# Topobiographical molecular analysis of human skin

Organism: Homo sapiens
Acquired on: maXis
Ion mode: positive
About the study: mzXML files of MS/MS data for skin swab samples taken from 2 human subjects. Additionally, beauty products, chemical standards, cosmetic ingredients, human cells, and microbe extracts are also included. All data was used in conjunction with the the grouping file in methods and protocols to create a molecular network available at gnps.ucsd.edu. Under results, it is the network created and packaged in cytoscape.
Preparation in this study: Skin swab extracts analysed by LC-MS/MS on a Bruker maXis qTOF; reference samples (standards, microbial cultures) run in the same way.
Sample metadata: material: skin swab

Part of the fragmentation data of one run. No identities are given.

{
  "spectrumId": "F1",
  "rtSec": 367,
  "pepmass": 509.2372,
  "msms": [[105.034,103],[127.115,89],[163.076,98],[164.077,86],[301.036,77],[313.100,63],[319.052,70],[355.199,72],[362.127,1000],[363.134,170],[364.129,135],[365.275,63],[372.128,65],[381.094,86],[399.110,70],[493.333,68],[503.134,175],[504.147,124]]
}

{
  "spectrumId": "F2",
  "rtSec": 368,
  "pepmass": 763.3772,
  "msms": [[105.031,67],[118.038,63],[163.073,83],[197.012,155],[221.058,69],[247.069,60],[365.138,194],[417.068,63],[419.068,63],[421.231,1000],[422.233,181],[423.243,91],[427.104,79],[435.086,187],[436.086,115],[437.085,121],[760.222,67],[761.491,60]]
}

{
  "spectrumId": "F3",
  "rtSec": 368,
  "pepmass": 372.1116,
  "msms": [[105.033,514],[106.037,120],[123.113,43],[145.060,72],[150.983,50],[163.075,1000],[163.155,43],[164.079,158],[227.168,43],[251.984,45],[293.033,104],[294.032,43],[295.015,50],[309.097,93],[310.093,81],[311.098,45],[370.112,649],[372.112,213]]
}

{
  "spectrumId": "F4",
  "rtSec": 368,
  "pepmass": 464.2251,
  "msms": [[104.072,317],[105.035,111],[105.070,63],[118.116,81],[122.080,1000],[123.086,108],[127.071,66],[163.078,96],[291.192,72],[295.071,69],[311.053,72],[362.132,63],[363.283,75],[390.179,78],[395.329,72],[427.127,69],[445.114,114],[447.349,81]]
}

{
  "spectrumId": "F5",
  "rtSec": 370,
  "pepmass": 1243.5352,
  "msms": [[133.063,137],[183.118,134],[225.159,152],[235.151,152],[365.128,126],[381.250,126],[501.294,166],[561.324,162],[823.385,152],[943.431,134],[1003.446,144],[1063.464,238],[1123.485,325],[1124.502,213],[1183.510,184],[1184.517,162],[1239.581,170],[1243.540,1000]]
}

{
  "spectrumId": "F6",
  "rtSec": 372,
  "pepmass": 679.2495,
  "msms": [[243.101,24],[319.197,21],[337.104,454],[337.203,34],[338.106,140],[338.207,22],[355.215,21],[365.135,1000],[366.137,225],[367.140,47],[471.354,33],[474.324,24],[677.381,36]]
}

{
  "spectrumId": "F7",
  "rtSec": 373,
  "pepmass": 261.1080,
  "msms": [[91.056,75],[95.047,59],[95.081,84],[126.098,68],[133.109,65],[137.130,71],[143.108,62],[147.117,75],[166.084,62],[173.136,68],[175.146,65],[191.179,62],[209.153,130],[229.172,68],[241.186,62],[245.222,267],[250.142,84],[261.109,1000]]
}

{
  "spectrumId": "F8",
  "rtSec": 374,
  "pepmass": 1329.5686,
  "msms": [[219.115,115],[351.196,105],[606.339,99],[647.349,96],[969.437,124],[970.468,118],[1004.808,99],[1029.454,102],[1089.492,220],[1149.503,127],[1150.511,111],[1151.525,92],[1209.528,309],[1210.543,162],[1269.544,261],[1270.556,204],[1271.581,108],[1329.570,1000]]
}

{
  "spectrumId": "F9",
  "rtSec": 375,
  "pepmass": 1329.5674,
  "msms": [[231.126,120],[245.127,221],[468.285,142],[588.325,120],[647.363,157],[707.393,120],[768.393,116],[1089.492,157],[1090.488,214],[1149.520,232],[1150.511,127],[1209.526,259],[1210.530,191],[1269.539,303],[1270.561,259],[1271.538,288],[1325.617,157],[1329.566,1000]]
}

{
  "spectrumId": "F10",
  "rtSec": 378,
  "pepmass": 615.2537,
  "msms": [[217.143,28],[227.197,69],[237.128,35],[273.169,36],[301.137,40],[319.224,54],[321.224,35],[322.150,26],[337.104,1000],[338.106,204],[339.106,33],[577.396,44],[579.365,35],[595.395,101],[596.406,42],[597.410,28],[613.399,56],[613.469,25]]
}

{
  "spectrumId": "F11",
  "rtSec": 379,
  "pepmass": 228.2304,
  "msms": [[128.949,61],[145.103,59],[149.058,159],[149.132,59],[162.058,64],[163.943,72],[165.129,56],[173.136,61],[185.095,64],[186.116,61],[186.955,59],[191.142,56],[194.108,64],[195.111,61],[204.127,64],[210.178,74],[214.108,69],[228.232,1000]]
}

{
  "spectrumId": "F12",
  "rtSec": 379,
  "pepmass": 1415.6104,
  "msms": [[399.232,85],[434.292,85],[444.209,74],[493.309,90],[614.345,74],[1176.511,74],[1235.536,79],[1235.594,82],[1236.549,82],[1295.566,213],[1296.563,126],[1297.567,108],[1355.586,154],[1356.590,300],[1410.671,82],[1411.641,100],[1412.647,72],[1415.609,1000]]
}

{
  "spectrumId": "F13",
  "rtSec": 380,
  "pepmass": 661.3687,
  "msms": [[107.089,41],[135.117,51],[136.087,41],[147.095,38],[265.158,57],[295.167,38],[314.961,41],[365.134,1000],[366.136,280],[367.142,40],[369.200,40],[396.183,38],[446.302,38],[453.331,40],[481.403,45],[487.236,43],[611.390,41],[659.353,46]]
}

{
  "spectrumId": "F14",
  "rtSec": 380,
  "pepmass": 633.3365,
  "msms": [[105.036,77],[117.066,84],[135.079,77],[189.166,94],[215.183,81],[227.126,184],[263.145,90],[293.141,81],[327.219,77],[333.165,84],[337.104,1000],[338.106,252],[339.116,81],[365.137,110],[371.237,97],[617.421,113],[618.426,103],[630.469,113]]
}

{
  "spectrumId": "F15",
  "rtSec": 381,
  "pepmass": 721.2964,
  "msms": [[145.105,53],[184.073,79],[227.128,68],[365.135,741],[366.137,198],[367.138,73],[369.207,48],[379.150,1000],[380.153,273],[381.109,75],[381.157,68],[423.321,72],[485.243,66],[593.214,51],[610.269,64],[705.455,90],[706.457,81],[719.448,51]]
}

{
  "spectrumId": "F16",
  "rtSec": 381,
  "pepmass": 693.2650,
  "msms": [[100.992,65],[123.089,65],[137.135,78],[178.097,65],[225.140,68],[237.082,68],[310.243,73],[327.204,90],[337.103,455],[338.106,151],[371.209,98],[379.151,1000],[380.150,322],[381.115,128],[395.282,68],[629.409,68],[690.453,70],[691.387,98]]
}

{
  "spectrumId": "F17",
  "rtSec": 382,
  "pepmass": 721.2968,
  "msms": [[105.034,78],[121.064,54],[125.094,79],[219.117,70],[227.125,68],[247.204,54],[309.197,76],[353.192,72],[365.133,1000],[366.136,172],[377.264,64],[379.150,917],[380.152,256],[381.106,54],[535.319,64],[536.325,66],[705.474,101],[706.473,68]]
}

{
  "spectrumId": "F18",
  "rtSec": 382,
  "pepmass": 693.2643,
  "msms": [[149.096,60],[175.096,60],[187.101,60],[188.082,60],[202.154,60],[244.181,60],[337.103,436],[338.105,151],[351.177,78],[353.194,73],[355.282,96],[365.144,80],[379.150,1000],[380.153,369],[509.333,92],[637.415,85],[660.422,78],[690.971,80]]
}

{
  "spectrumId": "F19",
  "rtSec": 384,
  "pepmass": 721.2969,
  "msms": [[122.081,108],[133.086,113],[247.207,75],[255.163,66],[297.165,77],[365.135,747],[366.142,106],[379.149,1000],[380.153,408],[381.110,77],[381.158,87],[423.263,68],[425.184,63],[430.377,66],[661.452,77],[705.477,293],[706.484,185],[719.451,73]]
}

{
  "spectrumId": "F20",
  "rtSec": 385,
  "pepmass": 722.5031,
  "msms": [[125.095,43],[163.074,64],[173.995,43],[184.070,129],[245.132,77],[291.229,65],[353.210,71],[365.134,425],[366.136,129],[367.146,71],[379.148,1000],[380.156,126],[382.115,69],[498.490,53],[669.450,45],[705.478,67],[719.424,59],[722.500,532]]
}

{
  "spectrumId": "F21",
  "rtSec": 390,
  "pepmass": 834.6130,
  "msms": [[91.058,45],[105.070,43],[149.057,43],[184.071,57],[231.071,46],[296.199,45],[337.103,81],[353.221,45],[356.233,48],[365.139,46],[488.258,48],[622.316,46],[664.437,74],[817.583,108],[818.585,71],[832.472,48],[832.586,64],[834.614,1000]]
}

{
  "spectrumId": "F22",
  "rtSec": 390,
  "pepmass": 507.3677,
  "msms": [[117.088,341],[133.086,312],[135.080,270],[177.109,234],[204.192,174],[301.271,210],[313.751,180],[327.200,186],[410.288,252],[417.234,180],[453.318,180],[476.846,180],[491.379,186],[498.851,1000],[499.361,659],[501.329,347],[505.864,623],[507.364,874]]
}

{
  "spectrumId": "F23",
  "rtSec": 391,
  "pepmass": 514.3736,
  "msms": [[227.129,96],[333.303,101],[414.766,101],[418.243,81],[453.217,81],[495.357,130],[495.383,86],[497.340,153],[498.346,86],[499.323,86],[505.859,392],[506.357,438],[507.730,86],[508.337,89],[508.839,126],[512.319,185],[512.416,261],[514.374,1000]]
}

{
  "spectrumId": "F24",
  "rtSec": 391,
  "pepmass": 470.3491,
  "msms": [[133.081,328],[362.225,166],[370.738,132],[371.234,176],[373.209,156],[440.320,235],[451.365,136],[453.323,149],[461.835,1000],[462.336,798],[462.836,308],[463.336,139],[464.315,854],[465.317,129],[467.319,129],[468.300,321],[468.789,152],[470.351,732]]
}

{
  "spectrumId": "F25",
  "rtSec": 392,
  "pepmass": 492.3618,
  "msms": [[133.086,213],[319.070,98],[384.225,136],[386.207,108],[389.269,94],[392.743,160],[395.222,160],[450.305,94],[480.283,129],[483.850,1000],[484.352,460],[484.853,112],[485.328,136],[486.324,415],[486.834,139],[487.334,247],[487.826,129],[492.362,881]]
}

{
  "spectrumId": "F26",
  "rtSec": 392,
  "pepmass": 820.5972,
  "msms": [[121.064,29],[151.106,31],[175.097,28],[175.146,28],[177.112,65],[215.087,29],[219.114,28],[257.244,48],[271.263,31],[301.274,28],[311.202,36],[460.851,32],[803.563,96],[804.576,43],[814.046,41],[817.588,85],[818.591,104],[820.597,1000]]
}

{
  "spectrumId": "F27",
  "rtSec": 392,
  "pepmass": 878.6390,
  "msms": [[91.052,28],[121.103,27],[129.058,29],[191.113,29],[265.164,27],[281.095,27],[315.287,52],[337.111,30],[365.134,32],[538.840,29],[542.318,28],[553.428,32],[581.330,29],[610.569,31],[861.607,97],[862.606,47],[876.512,50],[878.642,1000]]
}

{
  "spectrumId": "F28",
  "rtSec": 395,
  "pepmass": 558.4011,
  "msms": [[102.068,54],[124.078,67],[133.085,227],[163.074,101],[177.111,46],[178.111,42],[227.127,72],[461.269,78],[507.360,85],[521.357,51],[527.881,63],[530.351,57],[549.888,254],[550.391,244],[550.887,79],[552.362,118],[556.441,46],[558.403,1000]]
}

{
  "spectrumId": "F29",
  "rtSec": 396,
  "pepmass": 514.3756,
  "msms": [[133.085,95],[134.086,41],[177.110,85],[295.693,48],[315.289,48],[342.760,57],[414.756,91],[415.260,56],[417.244,93],[483.845,40],[497.353,43],[505.862,600],[505.920,51],[506.365,530],[508.339,201],[508.840,138],[509.345,47],[514.376,1000]]
}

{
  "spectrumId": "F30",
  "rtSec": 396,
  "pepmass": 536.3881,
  "msms": [[133.085,62],[177.117,24],[271.268,24],[333.181,32],[334.186,26],[337.102,30],[364.783,23],[376.216,25],[436.781,61],[505.867,41],[506.358,60],[521.340,29],[527.877,122],[528.380,104],[528.877,68],[530.351,136],[533.401,29],[536.390,1000]]
}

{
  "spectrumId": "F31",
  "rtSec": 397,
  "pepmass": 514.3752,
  "msms": [[133.037,158],[177.047,76],[327.085,46],[406.105,37],[415.111,37],[417.091,68],[495.214,261],[496.221,86],[497.176,39],[497.211,43],[505.684,280],[506.186,190],[506.688,74],[508.164,90],[508.663,58],[509.155,51],[511.230,55],[512.233,1000]]
}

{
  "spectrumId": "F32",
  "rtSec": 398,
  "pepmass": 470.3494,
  "msms": [[133.037,149],[177.047,68],[283.073,54],[301.162,48],[362.089,54],[371.097,52],[373.077,91],[451.202,615],[452.204,235],[453.160,54],[453.209,67],[461.672,394],[462.176,234],[462.677,99],[463.168,55],[464.150,255],[464.650,88],[468.223,1000]]
}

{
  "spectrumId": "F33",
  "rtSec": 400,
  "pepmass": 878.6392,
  "msms": [[133.084,26],[134.087,23],[177.110,24],[207.053,14],[221.138,21],[263.080,16],[265.163,16],[393.205,16],[507.923,16],[711.505,16],[781.518,29],[795.523,15],[861.611,59],[862.626,20],[863.598,18],[874.570,20],[875.564,21],[878.643,1000]]
}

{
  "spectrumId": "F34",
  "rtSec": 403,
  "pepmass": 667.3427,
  "msms": [[325.197,518],[326.202,91],[365.135,1000],[366.138,210],[367.142,42],[663.463,376],[664.468,707],[665.470,207]]
}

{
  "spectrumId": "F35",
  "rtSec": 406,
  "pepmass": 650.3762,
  "msms": [[103.021,210],[147.046,381],[148.050,85],[161.097,110],[184.073,85],[191.074,242],[221.082,83],[223.078,88],[235.097,200],[239.094,104],[337.102,756],[338.106,210],[365.131,183],[411.205,121],[453.250,748],[454.253,281],[455.248,185],[650.378,1000]]
}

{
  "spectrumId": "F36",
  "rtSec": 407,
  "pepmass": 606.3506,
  "msms": [[101.043,74],[103.020,171],[121.031,77],[147.048,317],[191.073,302],[221.086,70],[233.120,72],[235.098,193],[239.094,111],[265.106,94],[279.124,112],[309.132,75],[365.133,95],[367.175,250],[409.224,1000],[410.226,203],[411.222,117],[606.352,705]]
}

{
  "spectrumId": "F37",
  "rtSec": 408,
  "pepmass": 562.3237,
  "msms": [[103.021,74],[117.072,73],[145.068,95],[147.046,281],[189.094,73],[233.123,69],[235.102,210],[265.102,71],[278.146,65],[280.126,65],[309.135,90],[321.173,119],[365.197,1000],[366.199,118],[527.285,171],[545.297,81],[546.298,76],[562.323,350]]
}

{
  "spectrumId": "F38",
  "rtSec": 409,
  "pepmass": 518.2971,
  "msms": [[103.020,127],[145.068,208],[147.051,259],[177.095,145],[189.094,104],[191.075,89],[223.059,86],[233.118,129],[234.120,94],[239.094,89],[265.110,94],[279.127,104],[309.145,96],[321.172,1000],[322.171,183],[323.165,107],[450.280,84],[483.263,86]]
}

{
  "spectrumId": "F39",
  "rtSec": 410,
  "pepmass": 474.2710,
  "msms": [[124.079,84],[133.087,103],[142.073,81],[144.081,97],[145.069,291],[147.045,116],[177.110,78],[189.094,375],[232.126,84],[235.096,128],[255.137,81],[277.146,1000],[278.150,213],[279.150,106],[301.223,94],[332.179,88],[413.387,94],[437.336,109]]
}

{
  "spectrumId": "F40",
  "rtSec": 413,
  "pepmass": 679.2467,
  "msms": [[167.105,34],[205.119,36],[241.195,36],[257.193,37],[337.104,1000],[338.106,118],[339.103,43],[365.134,928],[366.138,355],[367.138,53],[383.201,51],[435.329,62],[438.336,34],[449.255,38],[452.320,38],[665.376,41],[676.444,37],[677.483,79]]
}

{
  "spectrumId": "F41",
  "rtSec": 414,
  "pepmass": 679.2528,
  "msms": [[105.032,27],[227.129,29],[275.236,27],[337.103,419],[338.108,172],[365.135,1000],[366.138,189],[367.140,39],[385.202,28],[401.219,31],[435.325,40],[473.357,32],[643.452,36],[646.443,39],[659.433,28],[661.428,38],[663.439,35],[677.476,71]]
}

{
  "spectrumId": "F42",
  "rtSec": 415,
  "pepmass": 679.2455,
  "msms": [[227.132,23],[335.223,21],[337.102,548],[338.108,176],[365.135,1000],[366.137,354],[367.143,39],[429.985,25],[663.459,21],[675.436,27],[676.379,21],[677.430,66],[677.481,86]]
}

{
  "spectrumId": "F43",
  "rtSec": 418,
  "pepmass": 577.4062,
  "msms": [[107.048,78],[177.162,62],[181.057,62],[205.199,67],[267.154,99],[337.105,230],[338.108,78],[365.133,90],[397.346,885],[398.348,198],[399.353,64],[415.352,76],[416.356,108],[431.724,62],[441.275,71],[513.377,76],[575.412,1000],[577.411,83]]
}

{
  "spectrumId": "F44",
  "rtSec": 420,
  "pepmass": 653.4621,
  "msms": [[133.084,50],[177.108,30],[309.166,38],[337.104,1000],[337.205,29],[338.106,280],[365.127,66],[366.144,35],[373.214,43],[373.906,28],[635.393,35],[637.403,38],[644.948,32],[645.948,27],[650.387,27],[650.424,40],[651.413,59],[653.460,467]]
}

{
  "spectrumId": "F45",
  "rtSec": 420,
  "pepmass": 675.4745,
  "msms": [[111.116,28],[133.086,42],[144.078,28],[149.061,49],[163.074,81],[231.111,28],[249.164,28],[298.283,35],[331.201,28],[337.104,515],[338.104,67],[343.150,56],[365.134,1000],[366.136,144],[371.236,32],[568.861,35],[655.408,31],[675.478,162]]
}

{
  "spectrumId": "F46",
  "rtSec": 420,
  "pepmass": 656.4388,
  "msms": [[105.068,80],[221.129,87],[312.257,103],[315.236,69],[333.183,69],[339.102,75],[365.136,249],[497.355,103],[623.419,108],[639.428,121],[640.432,111],[642.429,72],[645.453,95],[653.398,80],[653.462,1000],[653.962,463],[654.464,275],[656.441,627]]
}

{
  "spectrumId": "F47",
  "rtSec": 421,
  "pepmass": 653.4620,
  "msms": [[133.094,50],[146.094,31],[155.098,36],[221.108,35],[226.091,29],[269.171,31],[333.180,55],[337.103,1000],[338.107,235],[339.108,60],[339.209,31],[365.137,67],[383.680,32],[451.259,34],[483.368,42],[622.926,46],[623.445,80],[653.458,174]]
}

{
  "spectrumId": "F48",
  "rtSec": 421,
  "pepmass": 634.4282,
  "msms": [[133.086,202],[177.111,125],[262.111,100],[289.094,105],[325.192,97],[333.189,100],[337.105,211],[410.134,100],[443.363,103],[513.374,103],[622.930,157],[623.933,131],[631.242,490],[631.449,1000],[631.951,542],[632.247,288],[632.448,499],[634.426,593]]
}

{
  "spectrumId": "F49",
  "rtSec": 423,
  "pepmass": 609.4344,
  "msms": [[105.034,91],[133.086,132],[163.075,464],[164.075,118],[177.108,84],[221.115,186],[267.154,56],[369.136,84],[395.367,398],[396.369,173],[523.258,54],[526.444,51],[531.389,110],[579.910,60],[600.927,161],[601.424,91],[603.402,59],[609.437,1000]]
}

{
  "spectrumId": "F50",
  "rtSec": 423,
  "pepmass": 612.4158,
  "msms": [[111.072,61],[133.082,165],[177.110,69],[227.135,86],[325.188,65],[365.137,100],[395.367,337],[396.369,193],[397.369,71],[415.811,98],[531.384,107],[532.390,98],[600.924,159],[601.426,115],[609.436,736],[609.936,647],[610.435,477],[612.415,1000]]
}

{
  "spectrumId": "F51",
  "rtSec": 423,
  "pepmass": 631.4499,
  "msms": [[189.016,37],[261.108,269],[262.112,50],[287.090,46],[409.124,282],[410.126,78],[411.127,24],[507.201,100],[508.200,23],[509.215,21],[600.934,22],[629.235,1000],[629.394,22]]
}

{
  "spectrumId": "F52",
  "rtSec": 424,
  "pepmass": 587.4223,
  "msms": [[124.079,31],[131.071,33],[133.085,69],[135.101,47],[177.115,53],[247.132,37],[261.108,40],[333.193,36],[349.777,31],[372.283,31],[480.810,37],[570.412,32],[578.912,183],[579.410,79],[581.895,49],[582.369,44],[585.466,37],[587.422,1000]]
}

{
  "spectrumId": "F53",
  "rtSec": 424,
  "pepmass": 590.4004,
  "msms": [[133.086,92],[177.110,85],[318.201,67],[337.102,128],[345.229,60],[365.134,87],[385.309,76],[557.387,63],[578.908,226],[579.415,96],[579.908,101],[581.390,130],[587.424,1000],[587.851,63],[587.925,781],[588.426,324],[588.536,103],[590.403,626]]
}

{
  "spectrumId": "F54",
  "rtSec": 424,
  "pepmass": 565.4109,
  "msms": [[124.077,35],[133.086,84],[199.131,40],[261.110,33],[305.746,34],[333.191,44],[337.098,36],[365.135,78],[421.240,38],[556.896,174],[557.394,108],[557.897,72],[558.398,58],[559.370,46],[559.879,77],[563.344,43],[563.395,34],[565.411,1000]]
}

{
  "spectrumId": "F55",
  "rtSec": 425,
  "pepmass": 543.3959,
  "msms": [[102.065,54],[111.072,71],[133.084,193],[134.086,49],[177.110,79],[221.136,57],[285.277,67],[337.097,53],[516.002,45],[534.881,249],[535.384,125],[535.894,116],[537.361,143],[537.866,124],[538.361,53],[540.438,53],[541.343,67],[543.397,1000]]
}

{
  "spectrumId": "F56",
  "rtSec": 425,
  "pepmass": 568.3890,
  "msms": [[133.084,158],[144.076,69],[177.109,103],[221.136,89],[243.149,114],[365.130,89],[377.209,71],[459.792,82],[537.361,80],[556.900,183],[557.403,224],[557.895,142],[559.371,126],[559.875,149],[565.409,609],[565.912,863],[566.412,439],[568.387,1000]]
}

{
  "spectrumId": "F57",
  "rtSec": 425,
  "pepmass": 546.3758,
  "msms": [[102.069,89],[133.083,116],[177.110,110],[318.201,69],[327.765,77],[337.101,210],[436.773,70],[450.282,75],[527.380,69],[534.884,366],[535.388,136],[535.884,146],[537.364,185],[537.861,254],[543.396,1000],[543.896,610],[544.403,323],[546.375,842]]
}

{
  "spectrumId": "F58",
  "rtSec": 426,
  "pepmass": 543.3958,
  "msms": [[133.084,124],[177.110,112],[283.202,36],[285.280,36],[375.233,33],[377.213,40],[436.768,36],[513.363,43],[513.866,45],[525.376,38],[534.883,358],[535.388,249],[535.883,160],[536.380,59],[537.358,160],[537.864,91],[538.380,37],[543.396,1000]]
}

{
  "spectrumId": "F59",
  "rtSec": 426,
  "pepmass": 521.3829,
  "msms": [[102.067,34],[133.086,82],[177.112,120],[391.339,37],[414.761,47],[417.237,54],[457.318,58],[470.853,37],[504.357,67],[512.871,393],[513.373,291],[513.873,104],[514.379,40],[515.341,221],[515.850,105],[516.346,49],[519.356,39],[521.384,1000]]
}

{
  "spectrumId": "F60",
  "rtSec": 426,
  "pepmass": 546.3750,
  "msms": [[133.085,233],[309.187,74],[313.276,91],[317.198,79],[337.098,158],[377.217,103],[429.272,89],[525.294,77],[529.412,74],[534.883,542],[535.383,283],[535.880,165],[537.357,254],[537.860,201],[543.397,636],[543.899,1000],[544.397,638],[546.379,878]]
}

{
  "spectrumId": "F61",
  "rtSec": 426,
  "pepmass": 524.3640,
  "msms": [[133.084,241],[177.111,161],[199.128,104],[221.136,113],[287.177,83],[289.162,104],[331.248,91],[512.872,569],[513.373,479],[513.874,239],[514.377,98],[515.346,490],[515.846,233],[516.348,176],[521.382,871],[521.883,1000],[522.385,580],[524.361,766]]
}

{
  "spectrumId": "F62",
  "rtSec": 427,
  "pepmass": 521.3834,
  "msms": [[133.084,130],[146.091,41],[162.985,25],[177.112,28],[195.121,28],[221.130,33],[285.282,28],[415.265,31],[490.851,39],[491.346,30],[512.871,545],[513.371,230],[513.875,107],[515.345,169],[515.668,29],[515.853,65],[518.294,30],[521.383,1000]]
}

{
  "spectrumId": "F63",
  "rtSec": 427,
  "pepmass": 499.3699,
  "msms": [[133.085,252],[177.111,76],[197.229,101],[221.140,85],[261.109,74],[266.159,69],[377.208,66],[392.750,115],[393.243,105],[395.224,64],[481.263,67],[490.857,942],[491.358,423],[491.856,95],[493.335,273],[493.838,162],[494.833,63],[499.370,1000]]
}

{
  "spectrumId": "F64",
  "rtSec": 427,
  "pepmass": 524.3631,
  "msms": [[177.110,137],[221.133,132],[241.136,109],[285.274,124],[307.255,98],[328.266,122],[329.298,96],[377.219,106],[512.870,531],[513.368,469],[514.368,111],[515.350,378],[515.850,326],[516.344,140],[521.384,849],[521.882,824],[522.385,357],[524.364,1000]]
}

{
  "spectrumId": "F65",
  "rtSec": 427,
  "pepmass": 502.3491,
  "msms": [[117.092,145],[124.081,206],[133.086,171],[221.139,196],[285.276,132],[377.214,132],[393.252,122],[395.227,187],[490.855,898],[491.357,944],[491.860,370],[493.333,894],[493.834,340],[494.337,259],[499.371,1000],[499.875,723],[500.372,397],[502.349,947]]
}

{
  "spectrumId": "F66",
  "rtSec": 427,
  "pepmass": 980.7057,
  "msms": [[167.087,45],[177.114,43],[245.132,55],[275.203,47],[289.128,43],[361.236,43],[377.099,47],[383.185,43],[436.328,49],[472.070,43],[639.394,45],[656.529,43],[679.301,43],[679.456,43],[800.420,45],[945.381,45],[964.688,45],[980.707,1000]]
}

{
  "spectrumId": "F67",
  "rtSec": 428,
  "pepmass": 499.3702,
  "msms": [[133.084,59],[221.134,64],[243.151,46],[265.163,46],[329.297,82],[392.748,93],[395.224,64],[421.241,46],[482.343,93],[490.858,1000],[490.925,64],[491.360,459],[491.866,115],[492.360,61],[493.332,347],[493.838,180],[494.346,56],[499.371,926]]
}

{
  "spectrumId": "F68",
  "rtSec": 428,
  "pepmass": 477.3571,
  "msms": [[133.086,106],[134.088,59],[210.118,83],[362.222,194],[362.725,64],[370.736,182],[371.231,69],[373.216,91],[441.320,85],[459.324,64],[460.330,81],[468.845,1000],[469.346,601],[469.844,272],[471.320,449],[471.821,236],[472.325,128],[477.357,656]]
}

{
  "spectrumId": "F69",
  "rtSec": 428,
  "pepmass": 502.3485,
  "msms": [[134.091,104],[177.114,238],[221.141,140],[243.151,132],[327.760,134],[392.745,170],[482.354,167],[490.858,660],[490.920,104],[491.359,605],[491.862,258],[493.331,559],[493.831,323],[494.345,164],[499.368,1000],[499.872,712],[500.370,214],[502.346,907]]
}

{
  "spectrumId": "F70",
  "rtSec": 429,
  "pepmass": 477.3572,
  "msms": [[113.131,44],[133.083,110],[177.110,76],[317.697,46],[318.196,46],[362.216,58],[370.736,95],[372.279,46],[373.215,90],[460.333,97],[468.845,1000],[469.344,470],[469.848,136],[470.353,64],[471.321,467],[471.822,247],[472.326,50],[477.359,675]]
}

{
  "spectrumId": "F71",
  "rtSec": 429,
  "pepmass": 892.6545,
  "msms": [[133.083,47],[177.112,21],[179.123,18],[216.108,15],[285.042,16],[285.279,15],[309.185,14],[475.324,16],[529.379,14],[567.465,14],[573.353,16],[623.179,15],[637.063,16],[711.760,19],[875.631,96],[876.630,42],[877.626,23],[892.656,1000]]
}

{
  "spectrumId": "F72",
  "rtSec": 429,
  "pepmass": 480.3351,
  "msms": [[133.088,152],[141.110,131],[298.170,141],[334.182,124],[371.231,141],[373.215,269],[375.199,148],[460.815,127],[468.843,1000],[469.345,721],[469.846,226],[471.324,841],[471.825,502],[472.326,435],[477.356,541],[477.858,300],[478.358,311],[480.336,481]]
}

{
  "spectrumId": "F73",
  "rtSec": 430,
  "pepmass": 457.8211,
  "msms": [[133.085,160],[177.111,185],[221.139,114],[243.153,179],[285.278,205],[340.208,224],[349.221,110],[351.198,252],[351.703,110],[438.820,136],[446.831,845],[447.330,724],[447.834,271],[449.308,1000],[449.811,582],[455.346,442],[455.850,144],[457.821,974]]
}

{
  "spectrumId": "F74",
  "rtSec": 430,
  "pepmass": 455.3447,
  "msms": [[133.084,190],[134.090,120],[166.090,81],[325.292,169],[340.207,223],[348.725,141],[351.198,167],[351.712,95],[377.216,97],[438.322,137],[439.361,123],[446.831,1000],[447.334,545],[447.834,190],[448.341,109],[449.308,694],[449.811,385],[455.346,880]]
}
